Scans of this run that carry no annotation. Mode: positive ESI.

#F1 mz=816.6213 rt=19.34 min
m/z	I
184.0332	100
184.9284	2
502.3782	2
503.8808	2
504.4955	3
506.3505	5
526.3670	3
550.3696	17
630.8610	4
631.6689	58
675.4094	48
676.4149	3
757.5698	8
758.5995	67
773.6185	6
798.6730	3

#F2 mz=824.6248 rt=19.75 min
m/z	I
184.0423	4
544.3922	30
570.4022	8
765.4161	24
766.6297	100
792.6138	8
795.5132	3
806.5767	2

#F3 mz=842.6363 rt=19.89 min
m/z	I
184.1063	5
458.3241	3
656.5875	7
657.5098	21
701.5654	4
783.5196	22
784.6233	100
810.7632	3

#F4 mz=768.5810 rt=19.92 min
m/z	I
184.0114	100
185.0160	22
186.0430	7
264.2560	2
526.4095	3
527.3325	7
528.3604	4
587.5858	3
625.5516	2
627.4939	25
709.5276	5

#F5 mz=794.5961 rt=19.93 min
m/z	I
184.0247	100
185.0226	19
186.0154	4
507.4196	2
526.4019	4
527.3153	5
528.4055	2
553.3813	2
611.5444	4
735.4734	19

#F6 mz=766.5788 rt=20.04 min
m/z	I
184.0573	33
526.3264	4
625.5726	100
705.6781	5
706.5403	45
707.5294	20

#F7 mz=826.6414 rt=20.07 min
m/z	I
184.0891	13
475.0528	4
506.2914	2
538.4452	5
546.6566	3
570.7159	11
576.4569	3
628.4114	4
629.5873	5
640.7296	3
641.6858	3
643.6413	6
649.6559	4
669.4784	6
682.7106	11
685.6060	3
689.6650	8
702.8313	6
725.6971	2
764.6547	4
765.3892	3
766.6027	11
767.5184	54
768.6937	100
774.5570	14
783.6301	6
794.6599	2
795.9453	5
808.5920	6
826.6320	51

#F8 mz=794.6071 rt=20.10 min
m/z	I
184.0237	100
184.9297	3
611.4969	17
734.7834	7
735.5255	73

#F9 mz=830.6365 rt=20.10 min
m/z	I
99.9912	7
134.8797	7
146.9818	21
151.8157	5
163.0190	6
183.1854	6
184.0733	87
254.8191	7
321.2883	6
321.2981	6
363.8874	7
445.2692	17
633.1125	6
647.5609	100
771.5528	22
795.3395	6

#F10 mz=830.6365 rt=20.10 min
m/z	I
184.0923	3
504.3367	8
647.5112	12
771.5038	100
772.6039	58
790.7392	4
794.5100	4

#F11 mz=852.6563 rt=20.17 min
m/z	I
488.2228	5
514.3724	2
595.4490	3
605.6692	2
656.5244	3
711.6371	2
747.6915	2
792.7007	21
793.5925	19
794.5653	100
795.6151	8
809.2711	2
834.7242	10

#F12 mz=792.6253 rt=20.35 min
m/z	I
184.0533	23
526.3724	3
607.6530	5
651.5880	7
732.6405	3
733.7767	16
734.5952	100
735.2234	3

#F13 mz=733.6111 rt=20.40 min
m/z	I
124.9994	3
184.0732	100
185.0769	24
186.0777	11

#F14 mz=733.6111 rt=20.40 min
m/z	I
184.0128	100
185.0179	29
186.0432	11
715.5413	19

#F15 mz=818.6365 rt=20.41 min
m/z	I
183.9864	18
677.5898	2
758.6527	4
759.6277	11
760.5392	100
761.3616	3

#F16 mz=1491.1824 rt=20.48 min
m/z	I
713.6909	2
731.6453	53
745.6871	3
760.6512	76
774.7571	7
943.6793	100

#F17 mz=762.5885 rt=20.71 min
m/z	I
184.0636	100
185.0570	26
186.0477	12
378.2655	11
385.2597	4

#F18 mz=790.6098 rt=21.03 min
m/z	I
124.9995	4
184.0732	100
185.0768	43
186.0776	43
187.0811	9

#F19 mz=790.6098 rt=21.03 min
m/z	I
184.0973	100
185.0844	48
186.1032	42
187.1145	9
188.0874	2
649.5747	16
747.5660	21

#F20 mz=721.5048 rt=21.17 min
m/z	I
184.2002	100
185.1581	14
494.5188	13
575.6042	21
580.5196	14
587.3922	11
596.6435	34
597.5795	23
660.6321	27
694.5012	23

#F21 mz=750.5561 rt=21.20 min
m/z	I
146.9818	6
184.0732	42
185.0772	7
387.2894	2
439.2003	3
495.2658	55
551.3284	100
607.3914	72
626.5175	3
663.4535	19

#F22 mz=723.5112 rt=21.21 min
m/z	I
429.3544	3
598.4120	5
599.5410	16
600.6061	3
607.5273	6
608.4330	7
625.5117	4
663.4453	40
664.5294	100
665.4005	5
675.7113	2
679.5280	3
687.6562	4
705.7989	3

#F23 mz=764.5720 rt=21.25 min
m/z	I
361.2330	9
378.2610	100
387.2729	45
404.2701	31
510.1867	2
623.6600	6
746.6452	16

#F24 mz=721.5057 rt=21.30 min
m/z	I
170.1438	3
184.0731	100
185.0769	36
186.0775	21
241.0027	3
259.7977	3
523.6563	3
565.1618	3
603.5081	5

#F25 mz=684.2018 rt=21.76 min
m/z	I
147.0656	6
149.0448	39
167.0555	7
207.0324	6
221.0844	50
223.0635	7
225.0430	36
239.0949	19
266.2839	11
266.9994	7
281.0510	18
285.0097	26
295.1032	2
299.0616	19
324.9860	4
341.0179	98
342.9969	2
355.0698	68
359.0283	100
400.9846	18
415.0362	3
418.9956	6
429.0889	32
475.0034	8
489.0521	2

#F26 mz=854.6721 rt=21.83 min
m/z	I
451.1700	2
490.3205	6
494.2347	13
502.3466	2
504.3221	4
520.3201	2
526.3304	4
554.3014	2
583.8430	4
626.6144	2
629.5326	4
649.4303	2
763.8138	2
767.5357	4
769.5212	7
770.3864	2
790.5230	2
793.9653	2
794.6932	7
795.5366	29
796.6678	100
797.6551	3
811.5519	5
812.5361	2
813.4070	3
819.6419	4
821.4681	2
823.0422	2
834.5709	3
836.1561	4
837.3591	8
846.2276	6

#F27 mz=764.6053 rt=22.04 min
m/z	I
184.0003	100
185.0023	26
186.0038	10

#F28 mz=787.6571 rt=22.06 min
m/z	I
184.0297	100
185.0089	22
186.1201	7
728.7576	3
729.6187	2
768.7156	3
769.6503	20

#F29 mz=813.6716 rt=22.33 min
m/z	I
184.0630	100
185.0684	29
186.0715	9
794.7433	6
795.6951	21

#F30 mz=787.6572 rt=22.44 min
m/z	I
184.0836	100
185.0932	23
186.1248	7
768.7682	2
769.7217	14

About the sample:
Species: Homo sapiens
MS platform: LTQ Velos ETD
Sample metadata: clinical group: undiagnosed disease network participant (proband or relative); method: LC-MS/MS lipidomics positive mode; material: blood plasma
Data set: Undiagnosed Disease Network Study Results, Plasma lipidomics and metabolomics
